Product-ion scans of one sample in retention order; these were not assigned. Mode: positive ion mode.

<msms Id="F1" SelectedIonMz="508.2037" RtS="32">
<mz_array>166.0865 120.0808 167.0901 131.0488 149.0594 347.0927 121.0846 127.0405</mz_array>
<intensity_array>1000 920 253 95 75 63 60 47</intensity_array>
</msms>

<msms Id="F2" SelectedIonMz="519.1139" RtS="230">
<mz_array>271.0609 272.0645 363.0404 345.0308 333.0347 327.0186 364.0381 356.0490</mz_array>
<intensity_array>1000 222 190 145 101 62 29 25</intensity_array>
</msms>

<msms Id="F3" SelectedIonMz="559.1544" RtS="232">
<mz_array>162.0555 190.0511 208.0603 163.0565 207.1355 191.0521 316.0810 209.0663 557.1600 363.0378 345.0259 234.0781 271.0638 145.0497 164.0583 393.1067</mz_array>
<intensity_array>1000 341 195 162 69 69 50 46 45 35 32 31 30 29 29 29</intensity_array>
</msms>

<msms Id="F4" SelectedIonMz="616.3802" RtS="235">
<mz_array>540.0062 243.1462 477.9898 226.1188 233.1643 558.0145 255.0659 393.9717 244.1473 475.9982 207.0672 146.0906 261.1587 457.9859 455.9849 351.9570 177.0539 415.9714 413.9766 120.0821 198.1210 234.1684</mz_array>
<intensity_array>1000 872 416 377 277 272 180 156 148 148 148 137 132 123 110 108 107 96 94 91 90 88</intensity_array>
</msms>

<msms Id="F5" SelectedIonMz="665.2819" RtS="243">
<mz_array>337.1187 478.1986 622.0294 510.2231 338.1249 369.1452 474.1697 615.2429 475.1696 452.2193 339.1345 479.2003 476.1739 313.1174 635.2719 371.1583 370.1497 140.0687 311.1399 204.0639 511.2239 663.2261</mz_array>
<intensity_array>1000 776 729 577 496 388 365 354 336 330 239 223 190 189 186 163 157 148 130 130 126 116</intensity_array>
</msms>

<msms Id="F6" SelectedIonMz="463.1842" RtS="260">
<mz_array>463.1846 357.0965 407.1160 327.0862 425.1199 381.0980 448.1599 353.1071 328.0907 379.1161 392.0927 299.0963 341.1014 383.1089 382.0934 147.0403 287.1363 449.1617 426.1294 408.1114 282.0312</mz_array>
<intensity_array>1000 316 232 185 163 108 83 76 72 70 58 54 51 44 43 42 39 39 37 35 35</intensity_array>
</msms>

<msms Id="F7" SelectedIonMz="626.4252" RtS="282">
<mz_array>623.0295 624.0358 626.4214 541.0090 559.0208 622.0216 478.9884 513.3387 298.2102 227.1745 185.1295 216.1341 477.9890 394.9745</mz_array>
<intensity_array>1000 271 121 92 54 42 41 36 33 25 25 24 23 22</intensity_array>
</msms>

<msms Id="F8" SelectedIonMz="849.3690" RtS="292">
<mz_array>439.1885 177.0552 323.0923 585.2215 440.1877 147.0440 615.2314 411.1914 616.2349 849.3735 586.2173 587.2427 557.2254 324.0966 437.1801 218.1161 248.1298 412.1981 145.0266 422.1507 291.0651 178.0609</mz_array>
<intensity_array>1000 838 484 419 398 354 287 197 184 140 130 115 106 104 86 82 79 74 66 64 60 59</intensity_array>
</msms>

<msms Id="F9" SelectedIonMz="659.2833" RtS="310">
<mz_array>177.0541 323.0956 145.0289 178.0567 277.2150 213.1516 439.1861 195.1361 325.1045 440.1885 295.2247 324.0929</mz_array>
<intensity_array>1000 191 155 149 116 91 79 78 72 60 53 46</intensity_array>
</msms>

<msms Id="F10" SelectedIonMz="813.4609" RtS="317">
<mz_array>147.0441 177.0541 367.1194 335.0913 213.0546 368.1228 148.0483 145.0287 455.2155 437.3453 323.0905 178.0580 439.1872 407.1594 440.1927 209.0838 457.3745 247.1193 291.1369 421.3447 265.1535 441.2009</mz_array>
<intensity_array>1000 1000 517 288 153 150 147 119 118 115 111 110 109 101 99 89 87 83 76 76 74 67</intensity_array>
</msms>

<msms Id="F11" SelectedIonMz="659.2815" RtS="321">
<mz_array>177.0551 145.0294 439.1903 323.0896 178.0574 325.1059 265.1523 615.2192 351.0848 411.1841 307.0948 440.1923 117.0317 179.0640 248.1318 326.1097 422.1615 324.0982 291.1331 201.0528</mz_array>
<intensity_array>1000 207 144 130 124 116 63 50 40 38 37 33 32 31 31 30 23 23 21 21</intensity_array>
</msms>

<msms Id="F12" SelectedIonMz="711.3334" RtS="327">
<mz_array>109.0286 169.0502 141.0176 439.3526 421.3462 457.3646 127.0397 331.1032 139.0370 440.3624 381.3139 129.0529 458.3727 205.1641 159.0284 201.1653 97.0280 422.3550 110.0306 211.0609</mz_array>
<intensity_array>1000 961 338 296 277 255 211 155 134 115 95 91 90 89 80 65 58 57 55 55</intensity_array>
</msms>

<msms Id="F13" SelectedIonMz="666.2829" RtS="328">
<mz_array>622.0297 177.0550 623.0338 145.0290 291.1347</mz_array>
<intensity_array>1000 433 170 63 49</intensity_array>
</msms>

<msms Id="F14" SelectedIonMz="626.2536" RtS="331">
<mz_array>623.0318 624.0333 177.0549 147.0439 541.0108 622.0273 178.0580 265.1565 291.1367 477.9922 478.9959 301.1078 145.0270 540.0010 559.0145 476.9909 542.0095</mz_array>
<intensity_array>1000 257 240 146 103 74 41 39 35 30 30 27 27 26 25 22 22</intensity_array>
</msms>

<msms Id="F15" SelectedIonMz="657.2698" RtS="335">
<mz_array>177.0548 325.1081 351.0872 439.1809 145.0266 178.0594 291.1331 265.1566 361.0775 440.1852 269.0621</mz_array>
<intensity_array>1000 314 232 174 146 111 63 62 62 42 41</intensity_array>
</msms>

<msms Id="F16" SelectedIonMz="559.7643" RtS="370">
<mz_array>144.0805 451.0763 145.0830 305.0189 127.0398 548.7590 548.2568 323.0302 452.0709 149.1321 249.0250 539.2526 549.2563 205.1970 328.1543 409.0626 365.0325 475.2346 511.0924 423.3649 147.1178 267.0381</mz_array>
<intensity_array>1000 180 145 120 93 88 77 50 46 45 45 37 35 33 29 27 27 26 25 24 24 24</intensity_array>
</msms>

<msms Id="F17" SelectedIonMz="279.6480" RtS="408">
<mz_array>184.0734 104.1068 124.9994 180.9568 198.9699 154.9426 112.9909 136.9299 131.0016 228.9785 162.9467 216.9777 150.0375 210.9679 172.9537 139.0312 86.0974 240.0990 190.9652 149.0165 95.0875 109.0998</mz_array>
<intensity_array>1000 463 317 281 254 230 228 221 221 167 156 145 138 105 104 102 97 96 90 67 67 65</intensity_array>
</msms>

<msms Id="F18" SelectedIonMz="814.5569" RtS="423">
<mz_array>518.3218 459.2496 519.3246 104.1067 460.2511 184.0737 520.3264</mz_array>
<intensity_array>1000 394 266 142 96 88 47</intensity_array>
</msms>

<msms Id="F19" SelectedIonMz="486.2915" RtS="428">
<mz_array>313.2741 314.2761 155.0114 98.9831 95.0858 173.0191 313.2121 239.2385</mz_array>
<intensity_array>1000 206 117 52 42 36 26 23</intensity_array>
</msms>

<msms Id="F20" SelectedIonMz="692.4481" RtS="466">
<mz_array>184.0734 692.4524 185.0765 637.3491 513.3560</mz_array>
<intensity_array>1000 133 117 66 65</intensity_array>
</msms>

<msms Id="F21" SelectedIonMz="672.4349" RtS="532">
<mz_array>672.4343 133.0847 144.0793 333.1891 177.1135</mz_array>
<intensity_array>1000 53 49 36 27</intensity_array>
</msms>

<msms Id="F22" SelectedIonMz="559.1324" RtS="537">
<mz_array>559.1313 357.0638 223.0667 287.0075 225.0552 301.0579 355.0719 358.0685 300.0637 227.0377 299.0624 89.0627 371.0987 356.0677 285.0072 373.0985 286.0037 224.0636 282.0474 302.0548 133.0854 177.1147</mz_array>
<intensity_array>1000 178 158 121 115 114 96 95 72 70 69 66 56 55 53 52 51 50 49 45 38 36</intensity_array>
</msms>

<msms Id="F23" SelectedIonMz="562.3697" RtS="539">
<mz_array>562.3697 560.1361 559.1226 559.4282 144.0772 365.1071 177.1103</mz_array>
<intensity_array>1000 61 37 33 30 28 22</intensity_array>
</msms>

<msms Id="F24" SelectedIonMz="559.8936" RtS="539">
<mz_array>133.0860 144.0762 177.1125</mz_array>
<intensity_array>1000 886 681</intensity_array>
</msms>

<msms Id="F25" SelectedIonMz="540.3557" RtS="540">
<mz_array>540.3569 133.0851 377.2216</mz_array>
<intensity_array>1000 54 34</intensity_array>
</msms>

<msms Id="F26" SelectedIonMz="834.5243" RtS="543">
<mz_array>573.4884 651.4612 775.4533 574.4924 834.5254 652.4638 776.4556 184.0732 575.4951 653.4686 777.4688 776.5944 239.2369 146.9833 86.0963 655.4992 261.2180 774.5734 654.4730 779.4805 335.2572 778.4727</mz_array>
<intensity_array>1000 496 391 358 265 249 183 121 101 80 66 49 40 38 35 31 30 28 27 26 24 23</intensity_array>
</msms>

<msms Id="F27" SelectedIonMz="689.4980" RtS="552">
<mz_array>689.4974 549.4897 687.4696 550.4946 686.4517 313.2781</mz_array>
<intensity_array>1000 444 215 114 99 55</intensity_array>
</msms>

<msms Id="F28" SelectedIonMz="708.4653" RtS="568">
<mz_array>708.4666 144.0779 232.1304 421.2441 502.3267 705.4617 705.9866 377.2130 188.1045 177.1123 133.0898</mz_array>
<intensity_array>1000 72 40 37 34 29 25 25 25 24 22</intensity_array>
</msms>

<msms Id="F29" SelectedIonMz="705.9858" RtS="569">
<mz_array>502.3311 703.4811 184.0732 177.1130 337.1585 210.1163 221.1422 144.0765</mz_array>
<intensity_array>1000 925 887 792 623 604 528 478</intensity_array>
</msms>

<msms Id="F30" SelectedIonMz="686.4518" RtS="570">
<mz_array>686.4509 421.2401 177.1147 684.4487 339.2917 184.0729 188.1053 144.0807 210.1168 683.4387 533.4216 89.0582 133.0850 139.1134</mz_array>
<intensity_array>1000 27 24 22 21 19 18 17 17 17 16 16 16 13</intensity_array>
</msms>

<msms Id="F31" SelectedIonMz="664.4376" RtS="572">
<mz_array>664.4369 144.0758 661.4468 89.0616 622.0219 166.0937</mz_array>
<intensity_array>1000 31 31 27 27 24</intensity_array>
</msms>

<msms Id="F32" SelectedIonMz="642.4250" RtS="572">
<mz_array>642.4251 177.1128 144.0774 133.0836 188.1028 166.0876 89.0610 421.2176</mz_array>
<intensity_array>1000 22 20 17 14 13 11 10</intensity_array>
</msms>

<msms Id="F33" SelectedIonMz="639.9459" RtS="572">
<mz_array>133.0877 377.2170 166.0884 637.1497 144.0778 89.0586 177.1094</mz_array>
<intensity_array>1000 646 625 593 531 436 346</intensity_array>
</msms>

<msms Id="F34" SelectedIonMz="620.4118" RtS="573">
<mz_array>620.4105 540.0057 477.9899 558.0173 393.9702 455.9898 475.9932 541.0111 413.9771 415.9719 351.9583 331.9570 457.9868 291.9381 289.9418 478.9902 353.9557 144.0760 373.9622 559.0207 133.0836 287.9496</mz_array>
<intensity_array>1000 697 281 257 165 140 140 97 94 85 67 61 47 36 32 32 31 30 29 29 24 24</intensity_array>
</msms>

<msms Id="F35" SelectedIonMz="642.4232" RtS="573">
<mz_array>642.4239 177.1119 166.0893</mz_array>
<intensity_array>1000 40 33</intensity_array>
</msms>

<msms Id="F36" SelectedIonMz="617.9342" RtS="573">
<mz_array>540.0063 558.0153 477.9858 393.9714 475.9899 455.9867 415.9701 413.9782 615.4789 337.2741 177.1136 289.9414 395.9677 331.9545 133.0842 541.0089 89.0591 144.0776 351.9613 614.4928 411.9829 457.9872</mz_array>
<intensity_array>1000 347 328 168 157 113 106 95 84 82 77 74 65 62 60 60 58 57 50 49 47 47</intensity_array>
</msms>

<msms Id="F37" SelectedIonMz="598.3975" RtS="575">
<mz_array>598.3988 595.4659 596.4707 166.0903 89.0567 149.1322 144.0787 133.0858 377.2092 177.1093 261.2240 221.1401</mz_array>
<intensity_array>1000 26 24 22 20 20 19 19 18 14 12 12</intensity_array>
</msms>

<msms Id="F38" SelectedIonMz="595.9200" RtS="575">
<mz_array>89.0584 144.0797 133.0869 221.1346</mz_array>
<intensity_array>1000 638 514 471</intensity_array>
</msms>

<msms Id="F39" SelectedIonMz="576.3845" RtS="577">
<mz_array>576.3858 573.4897 123.1169 574.4868 262.2538 95.0864 573.4064</mz_array>
<intensity_array>1000 34 34 33 28 22 22</intensity_array>
</msms>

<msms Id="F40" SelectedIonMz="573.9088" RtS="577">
<mz_array>262.2563 81.0695 261.2204 177.1140 149.1305 133.0875 313.2708 89.0595</mz_array>
<intensity_array>1000 535 488 455 451 427 404 399</intensity_array>
</msms>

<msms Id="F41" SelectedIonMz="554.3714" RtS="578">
<mz_array>554.3718 551.3898 144.0771 89.0595 135.1152 551.6375 133.0843</mz_array>
<intensity_array>1000 34 32 31 22 21 20</intensity_array>
</msms>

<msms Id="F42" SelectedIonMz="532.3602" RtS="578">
<mz_array>532.3583 144.0783 166.0917</mz_array>
<intensity_array>1000 28 26</intensity_array>
</msms>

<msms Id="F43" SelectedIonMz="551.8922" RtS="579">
<mz_array>175.1495 157.1015 145.1039 119.0854 133.1004 377.2150 147.1151</mz_array>
<intensity_array>1000 877 802 740 679 672 587</intensity_array>
</msms>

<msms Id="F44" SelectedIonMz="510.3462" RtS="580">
<mz_array>510.3468 377.2143</mz_array>
<intensity_array>1000 63</intensity_array>
</msms>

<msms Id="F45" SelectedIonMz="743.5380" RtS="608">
<mz_array>599.4945 598.4919 600.4965 601.5186 184.0733 597.4863 602.5217 306.2788 263.2350 264.2419 135.1172 109.1008 121.1010 603.5272 123.1169 338.2753 337.2706 93.0695 95.0829 307.2821</mz_array>
<intensity_array>1000 352 197 182 129 106 72 51 33 33 27 26 26 22 21 21 21 21 20 20</intensity_array>
</msms>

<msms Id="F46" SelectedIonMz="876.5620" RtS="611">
<mz_array>573.4877 574.4901 286.9897 575.4940 220.0384 792.5208 876.5605 286.0678 188.0898 304.0772 601.5181 152.0709 239.2368 858.5515 793.5250 840.5380 576.5045 250.0478 268.0553 261.2209 206.1018 121.1014</mz_array>
<intensity_array>1000 436 147 118 67 66 59 52 47 38 31 30 30 27 26 25 25 24 23 23 22 22</intensity_array>
</msms>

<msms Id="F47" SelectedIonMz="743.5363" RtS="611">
<mz_array>599.4948 601.5186 184.0737 598.4941 602.5251 600.4973 603.5264 597.4890 263.2334 307.2819 306.2832 337.2733 264.2392 109.1020 135.1151 121.0991 308.2880 136.1191 265.2498 336.2670 123.1113 93.0705</mz_array>
<intensity_array>1000 708 365 310 252 209 84 82 72 53 53 49 48 46 43 37 37 35 32 32 31 31</intensity_array>
</msms>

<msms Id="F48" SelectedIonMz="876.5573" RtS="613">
<mz_array>573.4875 574.4927 286.9920 575.4938 792.5173 220.0381 188.0912 304.0768 239.2378 876.5609 840.5387 286.0739 283.0228 577.5229 576.5041 615.4849 135.1164 268.0541 152.0713 599.5067 600.5090 287.9958</mz_array>
<intensity_array>1000 485 146 129 62 60 50 42 42 41 40 38 37 27 26 26 25 24 23 22 22 20</intensity_array>
</msms>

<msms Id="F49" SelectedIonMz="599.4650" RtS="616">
<mz_array>599.4657 319.2255 321.2448</mz_array>
<intensity_array>1000 214 51</intensity_array>
</msms>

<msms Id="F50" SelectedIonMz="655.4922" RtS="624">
<mz_array>655.4915 319.2270 375.2517 337.2698</mz_array>
<intensity_array>1000 38 26 17</intensity_array>
</msms>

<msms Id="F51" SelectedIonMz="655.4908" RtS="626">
<mz_array>655.4888 375.2511</mz_array>
<intensity_array>1000 48</intensity_array>
</msms>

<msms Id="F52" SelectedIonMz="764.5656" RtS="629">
<mz_array>764.5638 184.0735 185.0771 762.5995</mz_array>
<intensity_array>1000 949 70 68</intensity_array>
</msms>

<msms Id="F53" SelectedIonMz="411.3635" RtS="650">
<mz_array>151.0753 191.1065 150.0683 177.0893 205.1166 411.3617 97.0674 123.0799 163.0753 109.0672 152.0771</mz_array>
<intensity_array>1000 151 107 90 69 59 51 50 49 35 34</intensity_array>
</msms>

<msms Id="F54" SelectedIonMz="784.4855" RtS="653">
<mz_array>784.4878 184.0736 504.2502 782.5682 439.2230 185.0757 167.9791 185.9889 741.4468 505.2396 325.2132 440.2245 146.9802 781.5166 599.5037</mz_array>
<intensity_array>1000 785 106 90 85 70 59 39 37 27 26 26 24 24 21</intensity_array>
</msms>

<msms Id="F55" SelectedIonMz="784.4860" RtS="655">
<mz_array>784.4889 184.0733 504.2461 325.2144 439.2206 782.5701 185.0764 167.9824 599.5041 185.9860 313.2692 146.9825 741.4426 505.2491 461.2131 337.2763 601.5005 600.5082 482.2667</mz_array>
<intensity_array>1000 682 110 91 87 52 45 43 42 40 37 29 27 23 22 22 21 21 21</intensity_array>
</msms>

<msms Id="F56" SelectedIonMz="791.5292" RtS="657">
<mz_array>791.5296 184.0741 535.2912 511.2883 536.2922 615.5044 789.6119 788.5868 512.3001 616.4991 788.5377</mz_array>
<intensity_array>1000 194 109 57 30 29 26 19 17 15 14</intensity_array>
</msms>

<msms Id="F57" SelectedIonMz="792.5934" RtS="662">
<mz_array>792.5978 184.0725</mz_array>
<intensity_array>1000 58</intensity_array>
</msms>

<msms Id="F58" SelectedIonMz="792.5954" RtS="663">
<mz_array>792.5953 184.0730 789.5781 790.5896 789.5410</mz_array>
<intensity_array>1000 156 44 39 37</intensity_array>
</msms>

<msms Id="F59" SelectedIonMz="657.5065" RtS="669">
<mz_array>657.5081 319.2277</mz_array>
<intensity_array>1000 49</intensity_array>
</msms>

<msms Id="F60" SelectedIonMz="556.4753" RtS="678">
<mz_array>556.4742 538.4665 539.4597 414.3763</mz_array>
<intensity_array>1000 129 80 28</intensity_array>
</msms>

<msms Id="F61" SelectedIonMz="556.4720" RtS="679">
<mz_array>556.4736 538.4654 539.4646 414.3752</mz_array>
<intensity_array>1000 227 61 42</intensity_array>
</msms>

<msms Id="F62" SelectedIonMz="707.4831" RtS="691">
<mz_array>639.4950 640.4988 641.5061 639.4133 640.4097 90.9779</mz_array>
<intensity_array>1000 520 115 43 26 25</intensity_array>
</msms>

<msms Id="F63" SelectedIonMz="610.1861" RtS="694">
<mz_array>355.0711 239.0932 299.0634 285.0124 356.0760 149.0442 281.0518 418.9917 167.0565 221.0853 73.0486 415.0372 400.9844 286.0110 287.0096 357.0682 419.9997 491.0644 420.9934 300.0554 489.0594 225.0445</mz_array>
<intensity_array>1000 566 491 346 243 202 196 188 185 133 121 113 111 108 108 108 77 73 67 66 66 62</intensity_array>
</msms>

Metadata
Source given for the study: food metagenome
Acquired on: maXis
Preparation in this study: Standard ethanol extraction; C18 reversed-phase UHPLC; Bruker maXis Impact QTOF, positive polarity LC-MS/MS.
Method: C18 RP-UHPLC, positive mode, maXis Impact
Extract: ethanol
Data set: GFOP - Food - Plate20 fruit/veg
